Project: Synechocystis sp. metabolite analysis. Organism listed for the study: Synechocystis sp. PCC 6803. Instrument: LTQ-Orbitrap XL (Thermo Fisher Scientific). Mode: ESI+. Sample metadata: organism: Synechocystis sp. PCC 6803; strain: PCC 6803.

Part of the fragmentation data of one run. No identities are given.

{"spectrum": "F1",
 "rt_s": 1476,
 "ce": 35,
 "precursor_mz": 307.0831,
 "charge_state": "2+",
 "peakList": [[130.0499, 62], [131.0531, 3], [179.0485, 3], [231.0433, 3], [235.1805, 100], [242.5621, 15], [243.0438, 7], [257.0770, 9], [267.0539, 6], [269.5673, 18], [270.0686, 4], [275.5673, 24], [276.0688, 5], [290.0565, 9], [355.0740, 69], [356.0770, 8], [381.0895, 4], [409.0847, 9], [484.1166, 26], [485.1194, 4], [538.1274, 7]]}

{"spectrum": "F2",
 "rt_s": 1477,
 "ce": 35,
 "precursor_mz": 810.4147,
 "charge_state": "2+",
 "peakList": [[665.8419, 23], [666.3433, 20], [666.8458, 8], [679.8396, 73], [680.3412, 55], [680.8417, 20], [722.3840, 17], [722.8862, 14], [736.3818, 100], [736.8822, 69], [737.3845, 24], [787.9047, 15], [788.4058, 10], [810.4148, 99], [994.4860, 7], [1065.5223, 14], [1066.5251, 8], [1164.5908, 34], [1165.5953, 22], [1166.5990, 7], [1221.6125, 16], [1222.6166, 12]]}

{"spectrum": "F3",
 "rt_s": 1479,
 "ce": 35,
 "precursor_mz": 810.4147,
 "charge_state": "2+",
 "peakList": [[665.8419, 22], [666.3433, 17], [666.8454, 7], [679.8395, 69], [680.3412, 52], [680.8420, 18], [722.3842, 17], [722.8859, 13], [736.3818, 93], [736.8822, 65], [737.3842, 23], [787.9037, 14], [788.4056, 10], [810.4148, 100], [994.4865, 7], [1065.5225, 14], [1066.5250, 8], [1164.5908, 33], [1165.5951, 21], [1166.5989, 7], [1221.6123, 15], [1222.6172, 11]]}

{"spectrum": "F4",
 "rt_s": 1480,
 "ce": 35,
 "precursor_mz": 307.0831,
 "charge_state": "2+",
 "peakList": [[130.0499, 93], [131.0531, 5], [179.0485, 5], [231.0435, 4], [235.1805, 88], [242.5621, 21], [243.0437, 11], [244.0303, 5], [257.0770, 13], [267.0539, 10], [269.5673, 28], [270.0691, 6], [275.5673, 35], [276.0687, 8], [290.0567, 13], [355.0740, 100], [356.0766, 11], [381.0894, 6], [409.0846, 15], [484.1166, 38], [485.1193, 7], [538.1272, 10]]}

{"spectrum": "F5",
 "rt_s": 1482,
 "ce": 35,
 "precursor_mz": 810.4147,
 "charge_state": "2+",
 "peakList": [[665.8419, 24], [666.3431, 19], [666.8455, 9], [679.8395, 72], [680.3412, 55], [680.8417, 19], [722.3841, 16], [722.8859, 14], [736.3818, 100], [736.8823, 68], [737.3845, 24], [787.9045, 15], [788.4063, 10], [810.4148, 100], [994.4857, 8], [1065.5227, 14], [1066.5262, 8], [1164.5911, 33], [1165.5953, 21], [1166.5995, 7], [1221.6122, 16], [1222.6161, 12]]}

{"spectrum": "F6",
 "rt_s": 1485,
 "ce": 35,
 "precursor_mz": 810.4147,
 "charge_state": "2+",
 "peakList": [[665.8420, 31], [666.3432, 24], [666.8452, 9], [679.8397, 82], [680.3413, 65], [680.8417, 23], [722.3842, 19], [722.8861, 16], [736.3818, 100], [736.8822, 75], [737.3842, 30], [787.9042, 14], [788.4064, 11], [810.4148, 71], [994.4858, 9], [1065.5225, 17], [1066.5253, 11], [1164.5909, 42], [1165.5952, 27], [1166.5972, 9], [1221.6125, 22], [1222.6172, 16]]}

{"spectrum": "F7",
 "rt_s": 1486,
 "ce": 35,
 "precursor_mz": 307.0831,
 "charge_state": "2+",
 "peakList": [[130.0499, 70], [179.0486, 3], [235.1805, 100], [242.5621, 16], [243.0439, 8], [244.0299, 4], [257.0770, 10], [267.0540, 7], [269.5672, 20], [270.0688, 4], [275.5673, 29], [276.0687, 6], [280.0058, 4], [290.0566, 9], [298.5702, 4], [355.0740, 76], [356.0767, 8], [381.0895, 5], [409.0848, 10], [484.1165, 29], [485.1191, 5], [538.1272, 8]]}

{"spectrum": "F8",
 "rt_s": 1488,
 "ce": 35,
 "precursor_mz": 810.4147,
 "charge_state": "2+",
 "peakList": [[665.8419, 28], [666.3431, 22], [666.8450, 10], [679.8395, 79], [680.3413, 59], [680.8420, 22], [722.3841, 19], [722.8859, 15], [736.3818, 100], [736.8823, 73], [737.3842, 29], [787.9042, 14], [788.4056, 11], [810.4148, 89], [994.4852, 8], [1065.5225, 16], [1066.5250, 9], [1164.5907, 38], [1165.5953, 25], [1166.5978, 8], [1221.6119, 20], [1222.6176, 14]]}

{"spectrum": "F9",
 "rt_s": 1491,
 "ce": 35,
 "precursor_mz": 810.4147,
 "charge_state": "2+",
 "peakList": [[665.8420, 23], [666.3432, 20], [666.8454, 7], [679.8397, 69], [680.3413, 54], [680.8419, 20], [722.3840, 16], [722.8856, 14], [736.3819, 96], [736.8824, 67], [737.3842, 24], [787.9041, 15], [788.4059, 10], [810.4148, 100], [994.4874, 7], [1065.5231, 14], [1066.5254, 8], [1164.5909, 34], [1165.5955, 21], [1166.6001, 7], [1221.6134, 16], [1222.6171, 11]]}

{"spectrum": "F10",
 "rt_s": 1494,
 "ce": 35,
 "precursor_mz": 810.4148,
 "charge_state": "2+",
 "peakList": [[665.8420, 29], [666.3433, 22], [666.8453, 8], [679.8396, 80], [680.3412, 60], [680.8419, 21], [722.3840, 19], [722.8862, 16], [736.3819, 100], [736.8823, 74], [737.3843, 28], [787.9044, 15], [788.4056, 11], [810.4148, 71], [994.4870, 8], [1065.5225, 16], [1066.5251, 10], [1164.5908, 39], [1165.5951, 24], [1166.5983, 8], [1221.6129, 20], [1222.6174, 15]]}

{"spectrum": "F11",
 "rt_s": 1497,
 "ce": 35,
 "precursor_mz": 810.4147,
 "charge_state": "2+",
 "peakList": [[665.8420, 32], [666.3433, 24], [666.8457, 9], [679.8397, 87], [680.3414, 67], [680.8417, 25], [722.3841, 21], [722.8863, 16], [736.3819, 100], [736.8824, 79], [737.3842, 33], [787.9049, 15], [788.4061, 11], [810.4148, 73], [994.4868, 10], [1065.5227, 19], [1066.5254, 12], [1164.5911, 45], [1165.5951, 28], [1166.5981, 10], [1221.6129, 26], [1222.6169, 17]]}

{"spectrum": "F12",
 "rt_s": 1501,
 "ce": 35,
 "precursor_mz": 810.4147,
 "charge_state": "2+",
 "peakList": [[665.8419, 23], [666.3432, 20], [666.8456, 9], [679.8396, 74], [680.3412, 56], [680.8416, 21], [722.3840, 18], [722.8861, 15], [736.3818, 100], [736.8823, 70], [737.3844, 26], [787.9044, 14], [788.4058, 11], [810.4148, 96], [994.4858, 8], [1065.5227, 15], [1066.5259, 9], [1164.5907, 36], [1165.5948, 23], [1166.5997, 8], [1221.6129, 18], [1222.6174, 13]]}

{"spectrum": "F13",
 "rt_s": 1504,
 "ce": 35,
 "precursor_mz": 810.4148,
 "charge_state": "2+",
 "peakList": [[665.8420, 32], [666.3432, 21], [666.8453, 10], [679.8397, 82], [680.3413, 62], [680.8417, 23], [722.3840, 21], [722.8862, 16], [736.3818, 100], [736.8823, 73], [737.3841, 32], [787.9045, 15], [788.4061, 10], [810.4148, 87], [994.4859, 9], [1065.5228, 18], [1066.5255, 11], [1164.5908, 43], [1165.5952, 27], [1166.5979, 9], [1221.6125, 23], [1222.6169, 16]]}

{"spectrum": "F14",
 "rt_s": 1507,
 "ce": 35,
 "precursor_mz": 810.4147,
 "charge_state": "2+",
 "peakList": [[665.8420, 33], [666.3433, 26], [666.8456, 9], [679.8397, 86], [680.3413, 67], [680.8418, 25], [722.3840, 21], [722.8859, 17], [736.3818, 100], [736.8823, 79], [737.3842, 34], [787.9041, 14], [788.4061, 11], [810.4148, 79], [994.4868, 10], [1065.5226, 18], [1066.5256, 11], [1164.5909, 46], [1165.5950, 29], [1166.5989, 11], [1221.6124, 27], [1222.6173, 18]]}

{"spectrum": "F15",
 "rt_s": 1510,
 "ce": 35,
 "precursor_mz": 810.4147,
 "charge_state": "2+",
 "peakList": [[665.8420, 25], [666.3433, 20], [666.8453, 9], [679.8397, 75], [680.3412, 58], [680.8419, 22], [722.3840, 19], [722.8862, 15], [736.3818, 100], [736.8824, 70], [737.3845, 26], [787.9046, 17], [788.4058, 11], [810.4148, 89], [994.4861, 8], [1065.5228, 16], [1066.5255, 8], [1164.5906, 37], [1165.5953, 24], [1166.5991, 8], [1221.6125, 19], [1222.6168, 13]]}

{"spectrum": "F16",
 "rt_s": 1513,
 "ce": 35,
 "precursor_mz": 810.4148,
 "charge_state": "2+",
 "peakList": [[665.8418, 23], [666.3433, 19], [666.8455, 8], [679.8397, 71], [680.3412, 55], [680.8419, 19], [722.3835, 18], [722.8857, 14], [736.3817, 100], [736.8821, 67], [737.3843, 25], [787.9041, 16], [788.4061, 10], [793.3921, 7], [810.4148, 69], [994.4853, 7], [1065.5223, 15], [1066.5254, 8], [1164.5911, 34], [1165.5955, 22], [1221.6121, 16], [1222.6172, 12]]}

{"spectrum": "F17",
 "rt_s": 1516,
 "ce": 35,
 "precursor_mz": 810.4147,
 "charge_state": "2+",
 "peakList": [[665.8420, 30], [666.3431, 23], [666.8453, 9], [679.8396, 82], [680.3414, 62], [680.8418, 22], [722.3841, 19], [722.8856, 15], [736.3818, 100], [736.8823, 74], [737.3843, 30], [787.9041, 14], [788.4055, 11], [810.4148, 85], [994.4862, 8], [1065.5227, 17], [1066.5243, 10], [1164.5908, 41], [1165.5950, 26], [1166.5978, 9], [1221.6127, 21], [1222.6163, 16]]}

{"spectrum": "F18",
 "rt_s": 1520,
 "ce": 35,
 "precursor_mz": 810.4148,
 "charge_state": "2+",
 "peakList": [[665.8419, 27], [666.3430, 23], [666.8456, 9], [679.8396, 78], [680.3412, 60], [680.8416, 22], [722.3837, 19], [722.8859, 15], [736.3818, 100], [736.8823, 73], [737.3842, 30], [787.9044, 15], [788.4060, 11], [810.4148, 91], [994.4869, 9], [1065.5222, 17], [1066.5245, 9], [1164.5907, 40], [1165.5955, 25], [1166.5978, 9], [1221.6124, 20], [1222.6165, 15]]}

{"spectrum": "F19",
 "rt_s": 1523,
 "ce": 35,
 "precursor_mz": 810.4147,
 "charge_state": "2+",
 "peakList": [[665.8420, 29], [666.3430, 21], [666.8449, 9], [679.8396, 81], [680.3411, 62], [680.8417, 22], [722.3841, 19], [722.8858, 16], [736.3818, 100], [736.8821, 75], [737.3843, 31], [787.9043, 14], [788.4058, 11], [810.4148, 77], [994.4865, 9], [1065.5226, 17], [1066.5244, 10], [1164.5906, 41], [1165.5953, 26], [1166.5975, 9], [1221.6124, 21], [1222.6167, 15]]}

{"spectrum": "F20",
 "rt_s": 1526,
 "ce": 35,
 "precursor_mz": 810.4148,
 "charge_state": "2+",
 "peakList": [[665.8420, 26], [666.3431, 21], [666.8450, 8], [679.8395, 76], [680.3410, 59], [680.8417, 21], [722.3839, 19], [722.8858, 15], [736.3818, 100], [736.8822, 71], [737.3842, 26], [787.9041, 16], [788.4055, 11], [810.4148, 64], [994.4859, 8], [1065.5220, 16], [1066.5258, 9], [1164.5906, 37], [1165.5948, 24], [1166.5973, 8], [1221.6125, 18], [1222.6171, 14]]}

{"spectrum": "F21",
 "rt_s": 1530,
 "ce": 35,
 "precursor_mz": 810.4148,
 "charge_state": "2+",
 "peakList": [[665.8420, 24], [666.3432, 20], [666.8452, 8], [679.8397, 70], [680.3413, 54], [680.8418, 20], [722.3839, 17], [722.8860, 14], [736.3819, 100], [736.8823, 66], [737.3846, 24], [787.9042, 16], [788.4060, 10], [810.4148, 87], [994.4869, 7], [1065.5225, 14], [1066.5249, 8], [1164.5908, 33], [1165.5951, 22], [1166.5981, 8], [1221.6132, 17], [1222.6176, 13]]}

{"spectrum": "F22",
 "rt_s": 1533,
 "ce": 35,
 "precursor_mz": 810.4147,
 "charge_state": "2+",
 "peakList": [[665.8420, 32], [666.3432, 24], [666.8455, 9], [679.8397, 83], [680.3412, 64], [680.8416, 24], [722.3838, 19], [722.8859, 15], [736.3819, 100], [736.8823, 75], [737.3841, 30], [787.9052, 14], [788.4062, 11], [810.4148, 81], [994.4869, 9], [1065.5223, 18], [1066.5259, 10], [1164.5907, 42], [1165.5953, 27], [1166.5995, 9], [1221.6127, 24], [1222.6166, 17]]}

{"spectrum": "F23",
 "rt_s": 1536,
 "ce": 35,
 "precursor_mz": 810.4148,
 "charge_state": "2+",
 "peakList": [[665.8420, 27], [666.3431, 21], [666.8452, 9], [679.8397, 77], [680.3413, 58], [680.8417, 20], [722.3840, 20], [722.8860, 15], [736.3819, 100], [736.8823, 70], [737.3842, 27], [787.9046, 16], [788.4059, 11], [810.4148, 90], [994.4863, 8], [1065.5222, 15], [1066.5249, 9], [1164.5909, 37], [1165.5951, 24], [1166.5970, 8], [1221.6128, 19], [1222.6176, 14]]}

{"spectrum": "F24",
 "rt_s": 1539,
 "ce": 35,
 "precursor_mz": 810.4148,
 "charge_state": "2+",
 "peakList": [[665.8419, 21], [666.3431, 16], [666.8453, 7], [679.8397, 65], [680.3414, 49], [680.8421, 18], [722.3842, 16], [722.8860, 12], [736.3818, 91], [736.8823, 64], [737.3844, 23], [787.9046, 15], [788.4064, 11], [810.4148, 100], [994.4856, 7], [1065.5223, 14], [1066.5250, 8], [1164.5909, 31], [1165.5956, 20], [1166.5988, 7], [1221.6128, 15], [1222.6169, 10]]}

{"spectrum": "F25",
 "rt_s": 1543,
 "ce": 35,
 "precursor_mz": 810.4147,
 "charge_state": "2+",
 "peakList": [[665.8420, 18], [666.3431, 15], [679.8397, 56], [680.3414, 42], [680.8417, 15], [722.3841, 13], [722.8862, 11], [736.3818, 81], [736.8823, 56], [737.3846, 20], [787.9045, 12], [788.4054, 9], [793.3922, 5], [810.4148, 100], [994.4877, 6], [1065.5220, 11], [1066.5265, 6], [1164.5908, 27], [1165.5958, 16], [1166.5978, 5], [1221.6123, 13], [1222.6162, 9]]}

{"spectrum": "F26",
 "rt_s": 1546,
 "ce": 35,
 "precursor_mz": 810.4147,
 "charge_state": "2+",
 "peakList": [[665.8420, 27], [666.3433, 22], [666.8454, 8], [679.8396, 77], [680.3413, 62], [680.8417, 22], [722.3839, 19], [722.8859, 16], [736.3818, 100], [736.8822, 74], [737.3843, 28], [787.9042, 16], [788.4057, 11], [810.4148, 91], [994.4858, 8], [1065.5226, 17], [1066.5256, 10], [1164.5911, 38], [1165.5951, 25], [1166.5979, 9], [1221.6119, 21], [1222.6177, 15]]}

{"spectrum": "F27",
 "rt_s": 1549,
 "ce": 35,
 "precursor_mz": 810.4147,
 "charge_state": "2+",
 "peakList": [[665.8420, 23], [666.3431, 18], [666.8447, 8], [679.8396, 70], [680.3413, 55], [680.8419, 19], [722.3839, 17], [722.8859, 14], [736.3817, 100], [736.8822, 68], [737.3842, 24], [787.9039, 15], [788.4052, 10], [793.3934, 7], [810.4148, 91], [994.4861, 7], [1065.5225, 15], [1066.5251, 8], [1164.5906, 34], [1165.5950, 22], [1221.6129, 16], [1222.6169, 12]]}

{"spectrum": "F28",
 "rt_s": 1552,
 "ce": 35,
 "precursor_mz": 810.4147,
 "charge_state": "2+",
 "peakList": [[665.8423, 23], [666.3433, 20], [666.8452, 7], [679.8397, 72], [680.3414, 55], [680.8421, 21], [722.3841, 18], [722.8865, 15], [736.3820, 100], [736.8824, 68], [737.3843, 25], [787.9044, 15], [788.4061, 11], [810.4148, 89], [994.4874, 8], [1065.5227, 14], [1066.5254, 8], [1164.5912, 35], [1165.5952, 22], [1166.5989, 7], [1221.6123, 17], [1222.6168, 12]]}

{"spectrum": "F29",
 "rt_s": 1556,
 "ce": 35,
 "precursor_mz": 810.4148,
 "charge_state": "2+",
 "peakList": [[665.8420, 25], [666.3431, 20], [666.8456, 7], [679.8397, 76], [680.3412, 58], [680.8419, 20], [722.3840, 19], [722.8860, 14], [736.3818, 100], [736.8823, 70], [737.3845, 26], [787.9044, 16], [788.4059, 11], [810.4148, 99], [994.4857, 8], [1065.5227, 15], [1066.5254, 9], [1164.5907, 35], [1165.5953, 23], [1166.5988, 7], [1221.6124, 17], [1222.6171, 13]]}

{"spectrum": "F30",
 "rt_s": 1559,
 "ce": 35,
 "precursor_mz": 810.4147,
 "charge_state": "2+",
 "peakList": [[665.8420, 28], [666.3431, 20], [666.8449, 8], [679.8397, 79], [680.3412, 59], [680.8419, 21], [722.3839, 19], [722.8856, 16], [736.3818, 100], [736.8823, 74], [737.3844, 28], [787.9047, 15], [788.4059, 11], [810.4148, 98], [994.4872, 9], [1065.5225, 16], [1066.5253, 9], [1164.5908, 38], [1165.5953, 25], [1166.5980, 8], [1221.6128, 20], [1222.6173, 14]]}

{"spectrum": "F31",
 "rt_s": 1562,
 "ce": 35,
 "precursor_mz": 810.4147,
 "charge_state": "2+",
 "peakList": [[665.8418, 22], [666.3433, 18], [666.8448, 8], [679.8395, 69], [680.3412, 52], [680.8417, 18], [722.3840, 17], [722.8857, 13], [736.3818, 93], [736.8822, 66], [737.3843, 23], [787.9047, 14], [788.4056, 9], [810.4148, 100], [994.4860, 7], [1065.5222, 13], [1066.5260, 8], [1164.5909, 31], [1165.5953, 20], [1166.5996, 7], [1221.6124, 15], [1222.6172, 11]]}

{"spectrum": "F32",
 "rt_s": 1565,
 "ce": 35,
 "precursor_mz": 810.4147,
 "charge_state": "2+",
 "peakList": [[665.8421, 24], [666.3433, 19], [666.8453, 7], [679.8397, 73], [680.3412, 54], [680.8420, 19], [722.3843, 17], [722.8864, 13], [736.3819, 98], [736.8824, 66], [737.3844, 25], [787.9044, 14], [788.4063, 11], [810.4148, 100], [994.4877, 8], [1065.5219, 14], [1066.5259, 8], [1164.5911, 34], [1165.5952, 22], [1166.5981, 7], [1221.6124, 16], [1222.6174, 12]]}

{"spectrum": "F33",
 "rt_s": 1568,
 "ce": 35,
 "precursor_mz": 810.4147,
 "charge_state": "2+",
 "peakList": [[665.8420, 25], [666.3433, 19], [666.8455, 8], [679.8397, 73], [680.3412, 56], [680.8417, 20], [722.3842, 18], [722.8859, 14], [736.3818, 100], [736.8824, 69], [737.3844, 25], [787.9046, 16], [788.4056, 10], [810.4148, 91], [994.4865, 8], [1065.5229, 14], [1066.5255, 9], [1164.5909, 35], [1165.5953, 22], [1166.5986, 8], [1221.6127, 17], [1222.6169, 12]]}

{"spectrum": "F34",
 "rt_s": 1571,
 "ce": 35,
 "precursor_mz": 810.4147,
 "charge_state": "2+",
 "peakList": [[665.8422, 24], [666.3431, 19], [666.8450, 7], [679.8397, 71], [680.3412, 54], [680.8419, 19], [722.3842, 16], [722.8862, 14], [736.3818, 100], [736.8823, 73], [737.3847, 25], [787.9044, 16], [788.4058, 11], [810.4148, 98], [994.4867, 7], [1065.5227, 14], [1066.5254, 8], [1164.5908, 35], [1165.5957, 22], [1166.5995, 7], [1221.6124, 15], [1222.6187, 12]]}

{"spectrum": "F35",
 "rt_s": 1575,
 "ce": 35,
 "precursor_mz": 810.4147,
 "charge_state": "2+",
 "peakList": [[665.8420, 22], [666.3433, 18], [666.8455, 7], [679.8396, 70], [680.3414, 52], [680.8421, 18], [722.3842, 16], [722.8859, 14], [736.3818, 98], [736.8824, 67], [737.3845, 24], [787.9042, 15], [788.4057, 11], [793.3935, 7], [810.4148, 100], [994.4871, 7], [1065.5222, 14], [1066.5260, 9], [1164.5912, 32], [1165.5952, 21], [1221.6122, 15], [1222.6168, 11]]}

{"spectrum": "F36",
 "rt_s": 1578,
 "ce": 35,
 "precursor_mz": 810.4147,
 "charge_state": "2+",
 "peakList": [[665.8420, 26], [666.3431, 21], [666.8456, 9], [679.8396, 77], [680.3412, 59], [680.8419, 21], [722.3841, 18], [722.8861, 15], [736.3818, 100], [736.8823, 72], [737.3845, 25], [787.9048, 15], [788.4061, 10], [810.4148, 91], [994.4858, 8], [1065.5231, 15], [1066.5255, 9], [1164.5908, 36], [1165.5953, 23], [1166.5986, 8], [1221.6128, 18], [1222.6167, 13]]}

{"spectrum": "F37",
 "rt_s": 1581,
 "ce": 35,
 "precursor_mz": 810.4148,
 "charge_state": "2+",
 "peakList": [[665.8420, 26], [666.3433, 21], [666.8452, 9], [679.8396, 75], [680.3413, 59], [680.8418, 21], [722.3841, 19], [722.8862, 15], [736.3818, 100], [736.8823, 70], [737.3843, 27], [787.9044, 16], [788.4061, 11], [810.4148, 80], [994.4859, 8], [1065.5226, 15], [1066.5244, 9], [1164.5908, 36], [1165.5951, 23], [1166.5989, 7], [1221.6129, 19], [1222.6168, 13]]}

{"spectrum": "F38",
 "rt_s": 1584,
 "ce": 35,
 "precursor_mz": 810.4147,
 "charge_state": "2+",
 "peakList": [[665.8422, 31], [666.3434, 25], [666.8451, 9], [679.8398, 82], [680.3414, 66], [680.8419, 24], [722.3842, 20], [722.8859, 16], [736.3820, 100], [736.8824, 76], [737.3843, 31], [787.9048, 15], [788.4064, 11], [810.4148, 87], [994.4865, 9], [1065.5227, 19], [1066.5250, 10], [1164.5912, 43], [1165.5956, 28], [1166.5991, 9], [1221.6130, 24], [1222.6173, 16]]}

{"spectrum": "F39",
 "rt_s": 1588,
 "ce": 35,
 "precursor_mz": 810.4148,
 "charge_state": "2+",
 "peakList": [[665.8420, 24], [666.3433, 21], [666.8454, 8], [679.8397, 75], [680.3412, 57], [680.8419, 20], [722.3842, 18], [722.8857, 14], [736.3818, 100], [736.8823, 69], [737.3845, 26], [787.9047, 14], [788.4056, 11], [810.4148, 92], [994.4875, 8], [1065.5219, 15], [1066.5251, 9], [1164.5908, 36], [1165.5955, 23], [1166.5983, 8], [1221.6123, 17], [1222.6162, 13]]}

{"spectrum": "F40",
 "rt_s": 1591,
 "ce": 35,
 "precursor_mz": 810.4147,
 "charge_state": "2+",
 "peakList": [[665.8419, 23], [666.3431, 18], [666.8453, 8], [679.8397, 70], [680.3414, 54], [680.8420, 19], [722.3842, 17], [722.8856, 14], [736.3819, 98], [736.8823, 66], [737.3844, 25], [787.9048, 14], [788.4064, 11], [810.4148, 100], [994.4877, 8], [1065.5228, 14], [1066.5253, 8], [1164.5908, 34], [1165.5955, 22], [1166.5986, 7], [1221.6132, 16], [1222.6169, 12]]}

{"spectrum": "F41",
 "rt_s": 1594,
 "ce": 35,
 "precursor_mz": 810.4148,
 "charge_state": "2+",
 "peakList": [[665.8420, 23], [666.3433, 19], [679.8397, 72], [680.3412, 56], [680.8420, 19], [722.3840, 17], [722.8862, 14], [736.3818, 100], [736.8823, 69], [737.3843, 24], [787.9043, 16], [788.4069, 11], [793.3934, 7], [810.4148, 93], [994.4868, 8], [1065.5225, 15], [1066.5255, 8], [1164.5909, 34], [1165.5950, 20], [1166.5991, 7], [1221.6127, 16], [1222.6169, 12]]}

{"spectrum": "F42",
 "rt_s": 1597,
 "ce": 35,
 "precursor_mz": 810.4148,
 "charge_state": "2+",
 "peakList": [[665.8420, 27], [666.3433, 21], [666.8452, 9], [679.8397, 79], [680.3412, 61], [680.8418, 22], [722.3841, 20], [722.8856, 15], [736.3818, 100], [736.8822, 73], [737.3844, 29], [787.9048, 15], [788.4058, 11], [810.4148, 90], [994.4854, 8], [1065.5222, 16], [1066.5256, 9], [1164.5909, 39], [1165.5953, 25], [1166.5988, 9], [1221.6125, 21], [1222.6177, 14]]}

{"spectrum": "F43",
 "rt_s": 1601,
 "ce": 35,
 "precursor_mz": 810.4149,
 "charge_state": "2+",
 "peakList": [[665.8421, 29], [666.3433, 22], [666.8454, 9], [679.8397, 80], [680.3414, 61], [680.8419, 21], [722.3842, 20], [722.8862, 17], [736.3819, 100], [736.8823, 73], [737.3843, 29], [787.9046, 15], [788.4058, 11], [810.4148, 89], [994.4863, 9], [1065.5231, 16], [1066.5259, 10], [1164.5909, 40], [1165.5953, 26], [1166.5983, 8], [1221.6129, 20], [1222.6172, 15]]}

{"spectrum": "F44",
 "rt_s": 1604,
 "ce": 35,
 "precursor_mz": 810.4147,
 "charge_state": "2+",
 "peakList": [[665.8422, 30], [666.3431, 23], [666.8455, 9], [679.8397, 81], [680.3414, 63], [680.8420, 23], [722.3844, 20], [722.8861, 17], [736.3818, 100], [736.8823, 74], [737.3842, 31], [787.9048, 15], [788.4058, 12], [810.4148, 76], [994.4865, 9], [1065.5225, 18], [1066.5253, 10], [1164.5911, 42], [1165.5953, 26], [1166.5979, 9], [1221.6125, 22], [1222.6167, 16]]}

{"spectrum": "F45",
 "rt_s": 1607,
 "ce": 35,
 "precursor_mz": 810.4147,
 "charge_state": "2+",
 "peakList": [[665.8420, 24], [666.3431, 18], [666.8459, 8], [679.8396, 71], [680.3413, 55], [680.8417, 20], [722.3839, 16], [722.8855, 13], [736.3818, 100], [736.8823, 67], [737.3842, 23], [787.9043, 14], [788.4061, 10], [793.3932, 7], [810.4148, 95], [994.4865, 7], [1065.5223, 15], [1066.5248, 8], [1164.5908, 35], [1165.5955, 22], [1221.6123, 16], [1222.6173, 12]]}

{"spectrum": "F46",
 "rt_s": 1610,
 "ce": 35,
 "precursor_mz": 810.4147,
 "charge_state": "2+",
 "peakList": [[665.8420, 24], [666.3430, 20], [666.8451, 8], [679.8396, 74], [680.3412, 56], [680.8418, 21], [722.3843, 18], [722.8857, 15], [736.3818, 100], [736.8823, 70], [737.3842, 26], [787.9043, 14], [788.4059, 11], [810.4148, 93], [994.4866, 8], [1065.5228, 15], [1066.5249, 8], [1164.5907, 35], [1165.5950, 22], [1166.5988, 7], [1221.6124, 17], [1222.6178, 13]]}

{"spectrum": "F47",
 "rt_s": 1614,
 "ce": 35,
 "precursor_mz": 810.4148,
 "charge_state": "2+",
 "peakList": [[665.8420, 22], [666.3435, 20], [666.8453, 8], [679.8397, 73], [680.3413, 56], [680.8419, 21], [722.3843, 18], [722.8861, 14], [736.3819, 97], [736.8823, 70], [737.3844, 24], [787.9047, 15], [788.4062, 9], [810.4148, 100], [994.4862, 7], [1065.5220, 15], [1066.5255, 9], [1164.5911, 34], [1165.5955, 21], [1166.5996, 7], [1221.6121, 17], [1222.6165, 13]]}

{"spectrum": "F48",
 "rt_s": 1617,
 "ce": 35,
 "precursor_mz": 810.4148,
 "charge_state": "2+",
 "peakList": [[665.8420, 28], [666.3430, 23], [666.8454, 9], [679.8396, 79], [680.3412, 61], [680.8418, 22], [722.3841, 19], [722.8858, 15], [736.3818, 100], [736.8822, 71], [737.3842, 27], [787.9045, 15], [788.4062, 11], [810.4148, 56], [994.4870, 8], [1065.5229, 16], [1066.5250, 10], [1164.5906, 40], [1165.5955, 26], [1166.5980, 8], [1221.6124, 20], [1222.6169, 15]]}

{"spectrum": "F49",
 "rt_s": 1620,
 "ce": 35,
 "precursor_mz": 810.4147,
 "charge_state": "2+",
 "peakList": [[665.8422, 31], [666.3432, 25], [666.8456, 9], [679.8396, 82], [680.3414, 64], [680.8418, 24], [722.3840, 21], [722.8860, 16], [736.3819, 100], [736.8823, 76], [737.3844, 32], [787.9050, 14], [788.4062, 11], [810.4148, 97], [994.4858, 9], [1065.5228, 18], [1066.5243, 11], [1164.5909, 43], [1165.5955, 27], [1166.5994, 9], [1221.6125, 24], [1222.6172, 16]]}

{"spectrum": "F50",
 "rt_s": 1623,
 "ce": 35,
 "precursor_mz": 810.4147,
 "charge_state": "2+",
 "peakList": [[665.8419, 28], [666.3432, 24], [666.8453, 9], [679.8396, 81], [680.3414, 62], [680.8419, 23], [722.3840, 18], [722.8860, 16], [736.3818, 100], [736.8823, 76], [737.3842, 30], [787.9047, 15], [788.4061, 11], [810.4148, 80], [994.4861, 9], [1065.5226, 17], [1066.5245, 9], [1164.5909, 40], [1165.5952, 26], [1166.5979, 9], [1221.6128, 21], [1222.6172, 15]]}

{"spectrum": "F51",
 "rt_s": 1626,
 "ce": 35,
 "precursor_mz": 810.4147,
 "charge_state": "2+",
 "peakList": [[665.8422, 24], [666.3430, 19], [679.8396, 76], [680.3413, 57], [680.8417, 21], [722.3842, 16], [722.8860, 14], [736.3818, 100], [736.8823, 70], [737.3844, 24], [787.9045, 15], [788.4057, 11], [793.3932, 7], [810.4148, 99], [994.4861, 7], [1065.5226, 15], [1066.5258, 8], [1164.5907, 35], [1165.5956, 22], [1166.5977, 7], [1221.6123, 16], [1222.6165, 12]]}

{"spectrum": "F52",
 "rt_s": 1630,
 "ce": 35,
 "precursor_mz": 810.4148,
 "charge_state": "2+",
 "peakList": [[665.8419, 24], [666.3434, 19], [666.8447, 8], [679.8396, 72], [680.3411, 55], [680.8416, 19], [722.3842, 17], [722.8859, 15], [736.3819, 96], [736.8823, 68], [737.3843, 24], [787.9041, 15], [788.4059, 10], [793.3942, 7], [810.4148, 100], [994.4861, 7], [1065.5225, 14], [1066.5254, 8], [1164.5908, 33], [1165.5950, 21], [1221.6123, 16], [1222.6167, 12]]}

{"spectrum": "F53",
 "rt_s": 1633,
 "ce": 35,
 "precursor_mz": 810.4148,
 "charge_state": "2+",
 "peakList": [[665.8421, 38], [666.3434, 29], [666.8457, 11], [679.8397, 95], [680.3414, 75], [680.8419, 29], [722.3844, 24], [722.8862, 19], [736.3820, 100], [736.8824, 83], [737.3841, 40], [787.9046, 12], [788.4064, 11], [810.4148, 62], [994.4861, 11], [1065.5227, 22], [1066.5255, 13], [1164.5909, 53], [1165.5951, 34], [1166.5990, 12], [1221.6127, 32], [1222.6173, 21]]}

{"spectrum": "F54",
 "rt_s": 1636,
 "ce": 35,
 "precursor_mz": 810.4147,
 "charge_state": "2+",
 "peakList": [[665.8421, 27], [666.3431, 22], [666.8452, 9], [679.8396, 80], [680.3414, 60], [680.8420, 22], [722.3840, 19], [722.8862, 16], [736.3820, 100], [736.8824, 74], [737.3843, 28], [787.9041, 16], [788.4059, 11], [810.4148, 90], [994.4863, 8], [1065.5231, 17], [1066.5254, 10], [1164.5908, 38], [1165.5950, 24], [1166.5977, 9], [1221.6123, 20], [1222.6173, 15]]}

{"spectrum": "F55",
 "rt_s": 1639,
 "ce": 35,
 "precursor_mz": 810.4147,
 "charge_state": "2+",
 "peakList": [[665.8419, 24], [666.3430, 18], [666.8455, 8], [679.8396, 75], [680.3413, 56], [680.8417, 21], [722.3839, 19], [722.8859, 15], [736.3818, 100], [736.8823, 69], [737.3845, 26], [787.9040, 16], [788.4059, 10], [810.4148, 96], [994.4852, 8], [1065.5226, 15], [1066.5249, 9], [1164.5907, 35], [1165.5952, 23], [1166.5994, 7], [1221.6127, 16], [1222.6171, 12]]}

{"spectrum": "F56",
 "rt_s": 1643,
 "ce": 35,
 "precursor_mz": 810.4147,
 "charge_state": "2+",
 "peakList": [[665.8421, 23], [666.3435, 19], [666.8452, 8], [679.8397, 73], [680.3414, 55], [680.8422, 19], [722.3840, 17], [722.8858, 14], [736.3819, 100], [736.8823, 69], [737.3843, 25], [787.9048, 15], [788.4061, 11], [810.4148, 91], [994.4861, 8], [1065.5223, 14], [1066.5260, 8], [1164.5911, 34], [1165.5952, 23], [1166.5974, 8], [1221.6122, 16], [1222.6178, 13]]}

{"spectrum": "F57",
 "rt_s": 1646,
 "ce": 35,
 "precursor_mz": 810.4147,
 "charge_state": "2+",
 "peakList": [[665.8419, 22], [666.3432, 19], [666.8447, 8], [679.8396, 69], [680.3412, 55], [680.8417, 20], [722.3840, 16], [722.8860, 14], [736.3818, 100], [736.8823, 70], [737.3844, 24], [787.9048, 16], [788.4058, 11], [793.3931, 7], [810.4148, 82], [1065.5227, 15], [1066.5249, 8], [1164.5911, 34], [1165.5952, 21], [1166.5986, 7], [1221.6127, 16], [1222.6162, 12]]}

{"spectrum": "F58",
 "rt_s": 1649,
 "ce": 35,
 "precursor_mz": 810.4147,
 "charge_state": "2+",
 "peakList": [[665.8419, 19], [666.3432, 16], [666.8452, 6], [679.8397, 60], [680.3414, 46], [680.8420, 17], [722.3839, 15], [722.8854, 11], [736.3819, 85], [736.8823, 57], [737.3844, 21], [787.9044, 14], [788.4058, 9], [793.3931, 6], [810.4148, 100], [994.4862, 6], [1065.5223, 11], [1066.5251, 7], [1164.5909, 28], [1165.5950, 18], [1221.6129, 13], [1222.6173, 9]]}

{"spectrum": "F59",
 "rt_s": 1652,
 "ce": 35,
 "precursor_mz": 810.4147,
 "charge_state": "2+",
 "peakList": [[665.8422, 24], [666.3433, 20], [666.8452, 8], [679.8396, 73], [680.3413, 56], [680.8417, 21], [722.3840, 16], [722.8860, 14], [736.3818, 100], [736.8823, 72], [737.3843, 25], [787.9049, 16], [788.4061, 11], [810.4148, 94], [994.4866, 8], [1065.5225, 15], [1066.5251, 8], [1164.5909, 36], [1165.5952, 22], [1166.5979, 8], [1221.6123, 16], [1222.6169, 12]]}

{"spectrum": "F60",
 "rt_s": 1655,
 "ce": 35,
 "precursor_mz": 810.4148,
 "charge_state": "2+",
 "peakList": [[665.8421, 27], [666.3432, 21], [666.8454, 8], [679.8397, 76], [680.3414, 55], [680.8417, 21], [722.3839, 18], [722.8857, 15], [736.3819, 100], [736.8823, 70], [737.3845, 27], [787.9043, 14], [788.4058, 10], [810.4148, 94], [994.4863, 8], [1065.5227, 15], [1066.5254, 10], [1164.5907, 37], [1165.5951, 24], [1166.5992, 8], [1221.6123, 18], [1222.6171, 13]]}
